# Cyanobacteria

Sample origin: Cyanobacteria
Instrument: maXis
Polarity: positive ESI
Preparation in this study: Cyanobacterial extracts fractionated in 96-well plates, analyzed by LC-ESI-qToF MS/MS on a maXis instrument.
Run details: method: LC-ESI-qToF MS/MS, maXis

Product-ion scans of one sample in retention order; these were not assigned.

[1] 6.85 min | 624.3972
499.157	258
441.211	423
389.269	269
355.161	999
349.179	395
345.244	511
335.290	264
298.241	253
265.121	313
232.122	296
226.948	285
207.109	247
134.093	269
115.112	291

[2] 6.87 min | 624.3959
498.218	742
365.924	342
356.165	464
355.162	970
345.238	727
292.188	999
273.116	378
266.118	492
265.127	350
244.131	785
224.199	364
216.138	557
213.118	350
134.096	385

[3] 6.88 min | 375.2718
356.294	250
351.202	264
330.140	245
315.165	465
310.203	382
309.207	999
307.174	338
302.234	279
288.919	255
235.042	235
231.084	235
173.098	245
162.155	264
100.993	289

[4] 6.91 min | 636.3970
561.238	657
518.264	349
512.227	458
441.188	322
361.007	335
355.160	999
345.237	534
321.179	397
315.173	438
304.191	342
273.114	335
256.135	417
255.180	452
216.143	582

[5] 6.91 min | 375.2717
373.270	999
359.108	575
332.952	624
331.255	612
299.200	674
293.088	562
285.120	649
277.172	562
244.152	599
189.090	662
162.013	549
149.027	637
106.071	699
105.072	612

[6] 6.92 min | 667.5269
665.381	36
633.366	32
577.238	52
488.329	39
432.200	33
367.277	31
348.285	69
347.253	43
346.243	255
345.240	999
343.068	36
340.001	34
315.178	33
236.136	31

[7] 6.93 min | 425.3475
423.358	327
407.316	409
346.241	402
345.239	999
330.127	255
323.217	428
283.210	214
282.215	556
253.141	511
177.160	304
144.074	210
113.097	218
113.022	222
110.108	259

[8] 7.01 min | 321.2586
319.224	999
319.140	437
305.249	465
283.151	354
266.230	347
223.137	305
221.153	347
221.114	305
210.162	382
207.171	694
188.169	312
173.140	326
165.162	340
137.134	423

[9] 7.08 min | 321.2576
319.222	999
319.136	518
319.098	638
305.245	631
301.207	488
299.115	360
281.255	353
279.236	428
277.092	391
238.072	436
191.831	405
189.090	368
188.127	465
139.092	360

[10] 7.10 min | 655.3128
653.292	413
638.268	196
637.261	244
592.214	222
591.225	237
577.242	147
564.229	470
563.227	999
562.249	152
561.248	316
559.208	156
521.196	133
477.191	204
345.233	144

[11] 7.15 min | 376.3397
357.119	576
335.200	413
333.275	461
331.117	423
310.177	394
309.172	999
306.184	384
305.029	452
291.095	403
250.126	509
191.173	403
191.123	394
181.171	548
143.096	471

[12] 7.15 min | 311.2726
309.204	999
309.133	409
293.988	390
279.203	390
278.226	419
253.907	447
239.228	466
229.070	409
185.005	419
176.038	561
169.085	409
153.123	380
135.117	428
121.100	590

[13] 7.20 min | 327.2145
325.279	383
316.250	408
299.205	475
286.911	366
285.279	999
279.230	425
253.290	624
249.151	441
235.245	475
235.210	483
217.192	641
201.165	458
199.110	433
119.088	383

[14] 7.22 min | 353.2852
351.291	570
351.196	866
313.292	542
308.959	373
306.125	514
305.131	443
294.737	387
285.180	619
275.201	619
218.180	373
210.181	598
142.159	999
135.082	380
122.062	422

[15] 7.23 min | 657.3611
655.283	286
641.322	269
639.308	999
637.283	258
590.247	207
465.240	255
464.251	255
463.244	386
455.270	269
439.252	269
438.274	451
437.266	789
353.265	362
277.147	220

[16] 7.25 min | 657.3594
655.279	708
639.312	999
549.249	379
437.266	569
392.170	387
309.099	730
295.198	438
253.166	379
235.128	394
230.129	394
197.079	379
181.959	372
181.050	459
131.088	423

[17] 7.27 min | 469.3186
467.538	355
466.536	360
438.272	449
437.268	999
429.701	275
425.170	250
413.387	360
274.973	260
251.197	250
251.119	509
207.178	245
161.145	285
159.123	235
159.086	290

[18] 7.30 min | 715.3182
711.434	289
711.330	306
697.272	737
639.274	351
637.244	355
625.242	329
624.233	448
623.232	999
621.277	382
544.244	617
486.238	479
485.229	435
458.210	395
359.225	360

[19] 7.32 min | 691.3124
673.263	445
662.257	448
661.258	739
646.246	235
645.235	364
618.236	300
617.239	999
595.249	249
544.232	224
543.207	344
532.207	227
503.208	759
331.222	221
297.177	257

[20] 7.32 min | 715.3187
712.436	306
697.264	319
653.207	191
651.227	339
624.232	940
623.230	999
613.244	250
575.215	246
564.191	276
554.194	227
545.240	322
544.243	424
502.227	214
485.188	227

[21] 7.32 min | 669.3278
667.398	199
652.279	531
651.279	999
636.289	181
635.283	600
618.286	168
577.244	220
545.243	152
544.253	378
504.207	192
503.243	150
503.204	263
474.209	164
458.210	218

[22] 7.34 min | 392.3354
390.271	204
389.267	265
375.306	241
374.304	454
290.209	372
278.202	173
250.179	381
249.206	336
236.164	274
222.180	301
221.175	999
220.170	187
194.120	170
149.024	201

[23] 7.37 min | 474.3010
472.277	560
453.332	430
439.309	939
392.307	629
337.238	540
329.247	410
295.197	430
247.094	459
242.933	600
203.023	439
187.147	789
169.025	469
161.099	999
105.067	469

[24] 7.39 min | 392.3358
375.306	222
374.301	553
276.193	88
262.178	188
250.178	309
238.177	94
236.163	190
222.178	150
221.175	999
220.166	124
192.138	85
178.118	110
177.125	72
150.087	75

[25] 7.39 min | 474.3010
442.881	604
440.259	604
438.298	999
414.302	560
392.319	538
384.202	505
341.199	494
212.842	494
171.052	516
165.021	571
161.098	472
135.003	571
133.098	472
125.094	516

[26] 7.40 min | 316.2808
314.270	716
296.310	405
269.137	433
261.153	424
251.200	471
240.244	462
195.169	433
181.082	405
179.000	377
151.013	415
110.102	396
105.070	999
103.052	377
97.100	424

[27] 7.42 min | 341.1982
339.381	689
339.257	999
333.134	661
296.152	661
293.279	621
251.102	635
251.055	594
193.055	594
180.096	648
137.064	716
131.090	608
123.124	675
115.010	729
107.115	824

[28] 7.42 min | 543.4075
482.292	49
417.282	465
416.278	999
384.247	47
331.229	47
325.209	52
318.120	50
304.223	181
302.169	49
242.250	49
217.109	47
196.995	56
173.077	99
100.113	47

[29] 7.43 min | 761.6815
395.317	25
394.320	42
393.317	327
392.313	999
390.256	21
374.301	77
263.180	179
262.178	909
250.181	61
236.158	24
229.067	21
221.173	33
218.152	28
192.133	24

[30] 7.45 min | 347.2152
345.239	999
309.222	538
304.237	589
245.150	512
219.183	410
212.883	358
185.138	375
173.135	375
159.121	367
149.129	350
143.003	358
142.164	427
135.117	495
111.117	418
